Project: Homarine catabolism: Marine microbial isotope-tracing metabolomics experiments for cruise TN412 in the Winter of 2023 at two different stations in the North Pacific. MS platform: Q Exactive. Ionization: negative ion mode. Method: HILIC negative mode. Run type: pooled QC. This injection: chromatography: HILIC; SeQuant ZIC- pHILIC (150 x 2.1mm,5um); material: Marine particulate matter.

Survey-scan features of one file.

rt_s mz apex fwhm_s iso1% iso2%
296 170.047 5.6e4 15 - -
296 188.082 4.5e4 8 - -
297 61.010 5.4e4 8 - -
297 125.054 4.8e4 6 - -
298 66.017 6.6e4 19 - -
298 231.100 5.0e4 12 - -
301 63.999 8.2e4 138 - -
301 337.906 5.9e4 19 - -
301 334.897 4.8e4 6 - -
302 138.019 6.2e4 93 - -
303 312.012 5.6e4 34 - -
304 87.008 1.0e5 28 - -
304 61.036 7.2e4 34 - -
305 120.043 4.8e4 34 - -
306 134.046 2.0e5 13 - -
306 101.023 4.7e4 37 - -
307 61.027 8.0e4 17 - -
307 132.039 7.7e4 21 - -
307 97.003 6.5e4 16 - -
307 226.109 5.0e4 6 - -
308 121.028 8.8e4 30 - -
308 170.996 6.9e4 50 - -
308 124.059 6.1e4 29 - -
309 114.935 8.3e4 9 - -
309 89.023 6.0e4 41 - -
309 294.904 5.8e4 43 - -
309 126.030 5.1e4 15 - -
309 83.036 4.9e4 8 - -
312 148.112 5.3e4 16 - -
314 212.132 4.7e4 49 - -
315 115.039 1.2e5 46 - -
315 71.013 6.8e4 21 - -
315 124.014 5.4e4 29 - -
316 226.073 5.4e4 22 - -
316 61.005 5.0e4 6 - -
317 107.060 5.5e4 10 - -
317 272.019 4.6e4 11 - -
318 74.990 7.0e4 14 - -
318 146.965 6.9e4 31 - -
318 185.046 4.6e4 27 - -
319 134.046 3.2e5 22 - -
319 61.017 1.1e5 6 - -
319 61.027 8.5e4 27 - -
319 146.024 5.1e4 27 - -
319 283.637 4.7e4 108 - -
321 93.000 3.2e5 13 - -
321 207.088 6.0e4 11 - -
321 217.084 5.9e4 29 - -
321 61.004 5.1e4 10 - -
321 240.100 5.0e4 9 - -
321 266.116 5.0e4 9 - -
323 187.081 5.2e4 48 - -
324 129.045 5.5e4 19 - -
325 123.067 1.7e5 17 - -
325 89.023 5.5e4 5 - -
325 269.116 5.4e4 11 - -
326 61.001 2.5e5 9 - -
326 135.944 1.5e5 231 - -
326 473.283 5.9e4 22 - -
327 151.039 5.0e4 16 - -
328 251.105 6.6e4 14 - -
328 215.105 6.6e4 16 - -
328 135.019 5.6e4 11 - -
329 80.024 5.3e4 23 - -
329 160.070 5.1e4 26 - -
329 135.038 5.1e4 19 - -
329 226.110 4.9e4 16 - -
329 199.098 4.9e4 6 - -
329 157.012 4.6e4 8 - -
330 107.060 4.6e4 10 - -
333 61.017 8.1e4 6 - -
334 126.904 5.6e4 5 - -
334 207.088 4.9e4 5 - -
337 184.007 6.9e4 48 - -
337 89.023 6.4e4 9 - -
337 66.017 6.2e4 16 - -
337 96.019 6.2e4 7 - -
337 177.041 5.2e4 6 - -
338 61.036 7.1e4 17 - -
338 115.003 4.8e4 6 - -
339 139.062 8.5e4 15 - -
339 158.035 6.8e4 27 - -
339 68.024 5.2e4 18 - -
340 207.066 1.0e5 18 - -
341 214.081 1.4e5 8 - -
341 125.054 4.9e4 6 - -
341 149.071 4.5e4 19 - -
342 61.002 1.7e5 12 - -
342 61.017 1.1e5 5 - -
342 294.904 5.5e4 7 - -
343 110.037 5.3e4 10 - -
343 293.176 5.1e4 55 - -
344 129.091 5.6e4 64 - -
345 61.027 8.4e4 45 - -
346 119.043 6.3e4 6 - -
346 163.070 5.6e4 15 - -
347 134.059 1.1e5 15 - -
347 147.056 7.7e4 19 - -
347 266.116 5.5e4 24 - -
347 129.045 5.0e4 15 - -
347 212.017 4.9e4 14 - -
347 107.060 4.9e4 18 - -
347 146.024 4.7e4 15 - -
347 119.060 2.5e5 44 - -
347 143.035 1.2e5 26 - -
347 115.029 1.2e5 27 - -
347 117.045 1.1e5 26 - -
347 252.100 6.8e4 23 - -
347 172.051 6.3e4 21 - -
347 215.068 6.0e4 17 - -
347 103.029 6.0e4 50 - -
349 175.098 6.8e4 32 - -
349 153.066 5.9e4 11 - -
349 170.072 5.4e4 16 - -
349 148.112 4.7e4 6 - -
352 90.009 5.2e5 27 - -
352 189.089 1.1e5 9 - -
352 146.046 8.4e4 26 - -
352 185.046 6.9e4 9 - -
352 170.047 5.9e4 66 - -
352 337.907 5.8e4 6 - -
353 149.046 4.7e5 18 - -
353 173.083 4.7e5 40 - -
353 61.001 4.5e5 23 - -
353 189.078 4.4e5 19 - -
353 200.094 4.2e5 4 - -
353 108.019 4.1e5 10 - -
353 121.040 4.1e5 24 - -
353 216.089 3.7e5 4 - -
353 162.078 3.6e5 11 - -
353 202.073 3.6e5 5 - -
353 161.082 3.6e5 16 - -
353 116.024 3.6e5 19 - -
353 69.008 3.5e5 19 - -
353 190.073 3.4e5 5 - -
353 198.078 3.3e5 23 - -
353 187.062 3.3e5 6 - -
353 225.089 3.3e5 5 - -
353 184.062 3.1e5 5 - -
353 165.077 3.1e5 11 - -
353 160.062 3.0e5 5 - -
353 99.019 2.9e5 43 - -
353 119.024 2.8e5 14 - -
353 160.051 2.8e5 20 - -
353 191.093 2.8e5 9 - -
353 213.089 2.7e5 12 - -
353 158.046 2.7e5 5 - -
353 76.987 2.5e5 5 - -
353 179.057 2.5e5 6 - -
353 133.059 2.5e5 12 - -
353 148.062 2.4e5 16 - -
353 98.035 2.4e5 10 - -
353 215.105 2.3e5 3 - -
353 123.067 2.3e5 6 - -
353 92.032 2.3e5 11 - -
353 125.035 2.3e5 15 - -
353 166.062 2.3e5 5 - -
353 185.083 2.2e5 40 - -
353 218.104 2.2e5 5 - -
353 230.105 2.2e5 4 - -
353 151.062 2.2e5 4 - -
353 173.046 2.1e5 18 - -
353 152.046 2.1e5 4 - -
353 122.071 2.1e5 5 - -
353 188.094 2.1e5 15 - -
353 119.048 2.1e5 4 - -
353 137.035 2.1e5 9 - -
353 74.024 2.0e5 29 - -
353 94.029 2.0e5 6 - -
353 94.040 2.0e5 5 - -
353 239.105 2.0e5 4 - -
353 178.062 2.0e5 6 - -
353 228.089 2.0e5 5 - -
353 201.078 1.9e5 12 - -
353 174.067 1.9e5 12 - -
353 156.056 1.9e5 18 - -
353 84.027 1.9e5 5 - -
353 210.078 1.9e5 15 - -
353 243.100 1.8e5 4 - -
353 203.093 1.8e5 4 - -
353 199.073 1.8e5 19 - -
353 94.003 1.7e5 9 - -
353 112.039 1.7e5 4 - -
353 120.019 1.7e5 17 - -
353 127.050 1.7e5 4 - -
353 176.082 1.6e5 16 - -
353 193.073 1.6e5 5 - -
353 205.073 1.6e5 6 - -
353 187.073 1.5e5 4 - -
353 117.020 1.5e5 19 - -
353 201.089 1.5e5 6 - -
353 229.084 1.5e5 4 - -
353 138.030 1.5e5 37 - -
353 192.089 1.4e5 6 - -
353 123.019 1.4e5 21 - -
353 123.030 1.4e5 9 - -
353 115.050 1.4e5 15 - -
353 147.030 1.4e5 4 - -
353 227.105 1.4e5 10 - -
353 152.082 1.4e5 5 - -
353 126.066 1.4e5 5 - -
353 164.046 1.4e5 24 - -
353 149.082 1.3e5 4 - -
353 231.100 1.3e5 9 - -
353 241.084 1.3e5 7 - -
353 96.008 1.3e5 8 - -
353 137.071 1.3e5 10 - -
353 119.035 1.3e5 23 - -
353 191.057 1.2e5 9 - -
353 154.061 1.2e5 8 - -
353 180.077 1.2e5 4 - -
353 110.071 1.2e5 7 - -
353 151.050 1.1e5 18 - -
353 178.073 1.1e5 6 - -
353 242.105 1.1e5 18 - -
353 164.057 1.1e5 12 - -
353 137.046 1.1e5 19 - -
353 237.089 1.0e5 9 - -
353 132.019 1.0e5 15 - -
353 108.032 1.0e5 9 - -
353 158.055 1.0e5 16 - -
353 179.093 1.0e5 6 - -
353 257.116 1.0e5 17 - -
353 96.044 9.9e4 32 - -
353 199.062 9.8e4 7 - -
353 85.040 9.6e4 33 - -
353 197.083 9.4e4 14 - -
353 215.094 9.3e4 14 - -
353 218.068 9.3e4 12 - -
353 176.093 9.1e4 26 - -
353 182.047 9.0e4 5 - -
353 226.074 8.9e4 4 - -
353 177.041 8.8e4 7 - -
353 87.008 8.7e4 6 - -
353 116.034 8.5e4 11 - -
353 97.003 7.9e4 32 - -
353 168.077 7.9e4 9 - -
353 187.098 7.9e4 39 - -
353 126.030 7.8e4 17 - -
353 176.046 7.4e4 23 - -
353 240.089 6.8e4 9 - -
353 188.082 6.7e4 27 - -
353 93.020 6.3e4 16 - -
356 316.921 5.3e4 6 - -
358 63.991 2.9e5 14 - -
358 66.017 6.9e4 23 - -
358 85.003 5.7e4 6 - -
359 62.984 1.5e5 14 - -
359 273.077 5.9e4 15 - -
359 293.176 5.0e4 13 - -
360 121.028 7.7e4 58 - -
360 337.907 5.0e4 14 - -
362 61.036 7.7e4 21 - -
363 99.055 9.4e4 5 - -
363 222.063 9.3e4 5 - -
363 139.062 7.2e4 5 - -
363 176.046 6.7e4 21 - -
363 108.032 6.6e4 7 - -
363 182.047 6.4e4 19 - -
363 252.100 5.8e4 22 - -
363 134.046 5.7e4 7 - -
363 82.048 5.2e4 6 - -
364 133.040 1.9e5 15 - -
364 114.935 7.5e4 64 - -
364 266.116 6.1e4 6 - -
364 255.100 5.8e4 31 - -
364 172.051 4.8e4 9 - -
366 61.017 3.2e5 5 - -
366 197.083 5.8e4 25 - -
366 251.105 5.2e4 14 - -
368 137.940 6.0e4 50 - -
368 129.018 5.1e4 24 - -
368 96.032 6.0e4 10 - -
368 148.070 5.9e4 18 - -
368 226.109 4.9e4 8 - -
369 214.082 1.4e5 5 - -
369 89.023 7.3e4 27 - -
370 91.039 1.1e5 17 - -
370 116.034 4.6e4 12 - -
372 164.065 6.4e4 19 - -
373 71.013 3.0e5 35 - -
373 240.089 4.7e4 7 - -
374 215.105 5.1e4 11 - -
375 239.140 6.3e4 42 - -
375 72.992 6.1e4 20 - -
375 96.019 5.8e4 13 - -
375 107.060 5.7e4 14 - -
375 240.100 5.6e4 14 - -
375 141.066 5.4e4 19 - -
376 203.093 1.3e5 10 - -
376 134.054 8.7e4 18 - -
376 214.109 5.9e4 30 - -
376 160.087 5.7e4 7 - -
376 266.116 5.5e4 10 - -
376 108.032 5.4e4 11 - -
376 93.020 5.0e4 6 - -
376 177.041 5.0e4 17 - -
376 135.019 4.8e4 9 - -
377 117.020 1.4e5 11 - -
377 187.081 6.7e4 18 - -
377 336.328 5.7e4 26 - -
377 101.023 4.7e4 12 - -
378 84.044 2.0e5 21 - -
378 79.029 1.6e5 8 - -
378 237.089 1.3e5 8 - -
378 131.043 8.6e4 15 - -
378 242.105 7.4e4 11 - -
378 64.018 6.7e4 5 - -
378 223.073 6.6e4 18 - -
378 82.048 6.1e4 11 - -
378 217.084 6.1e4 10 - -
378 129.091 6.0e4 26 - -
378 231.100 5.5e4 11 - -
378 185.046 5.3e4 16 - -
378 97.003 5.2e4 6 - -
378 163.070 5.1e4 7 - -
378 174.042 4.7e4 6 - -
379 66.017 6.3e4 7 - -
380 143.057 6.1e4 18 - -
380 172.051 5.2e4 8 - -
381 61.004 7.1e4 22 - -
382 61.001 3.1e5 14 - -
382 144.060 1.3e5 19 - -
382 135.970 7.2e4 37 - -
382 293.176 5.1e4 23 - -
383 235.121 9.7e4 24 - -
383 154.087 7.3e4 74 - -
383 337.906 5.3e4 8 - -
384 212.132 5.0e4 26 - -
385 256.236 1.1e5 66 - -
385 172.007 6.7e4 16 - -
385 184.007 4.9e4 14 - -
387 171.138 5.4e4 16 - -
389 68.024 5.3e4 11 - -
391 69.008 3.0e5 11 - -
391 84.019 1.8e5 9 - -
391 148.062 1.7e5 10 - -
391 214.082 1.6e5 7 - -
391 93.045 1.2e5 6 - -
391 196.062 1.1e5 5 - -
391 125.071 9.2e4 18 - -
391 170.047 9.1e4 5 - -
391 179.057 8.9e4 5 - -
391 85.040 8.6e4 13 - -
391 164.057 8.0e4 15 - -
391 112.039 7.5e4 19 - -
391 257.116 7.4e4 18 - -
391 108.032 7.0e4 18 - -
391 148.070 6.9e4 15 - -
391 141.066 6.1e4 17 - -
391 110.071 6.0e4 24 - -
391 160.070 5.7e4 11 - -
391 107.060 5.6e4 16 - -
391 132.039 5.4e4 26 - -
391 110.037 4.6e4 14 - -
391 175.098 4.5e4 5 - -
392 111.019 2.3e5 30 - -
392 129.045 7.4e4 6 - -
392 139.062 7.2e4 39 - -
392 131.060 6.0e4 49 - -
392 269.116 5.6e4 4 - -
392 182.047 5.4e4 5 - -
392 253.121 5.3e4 10 - -
392 226.110 5.1e4 12 - -
392 170.072 4.9e4 12 - -
392 148.112 4.8e4 7 - -
392 185.046 4.8e4 13 - -
394 82.048 7.0e4 15 - -
394 115.039 4.9e4 44 - -
394 283.637 4.7e4 47 - -
395 61.005 4.8e4 17 - -
396 121.029 6.4e4 53 - -
396 238.128 5.0e4 17 - -
397 213.073 1.5e5 8 - -
397 135.019 4.9e4 29 - -
397 215.068 4.5e4 15 - -
398 97.040 3.1e5 39 - -
398 225.089 2.0e5 15 - -
398 183.067 1.9e5 14 - -
398 164.082 1.8e5 13 - -
398 104.024 1.7e5 16 - -
398 117.020 1.3e5 9 - -
398 155.035 1.0e5 9 - -
398 229.084 7.3e4 9 - -
398 241.084 7.0e4 16 - -
398 182.047 6.9e4 5 - -
398 179.093 6.1e4 17 - -
398 172.051 6.1e4 27 - -
398 176.094 6.0e4 19 - -
398 207.088 5.9e4 17 - -
398 217.073 5.4e4 9 - -
398 203.057 5.3e4 7 - -
398 226.073 5.0e4 18 - -
399 224.094 7.4e4 30 - -
399 223.073 6.2e4 15 - -
399 252.100 5.7e4 13 - -
399 231.100 5.5e4 25 - -
399 66.017 5.2e4 16 - -
399 215.104 4.9e4 13 - -
401 207.066 5.7e4 13 - -
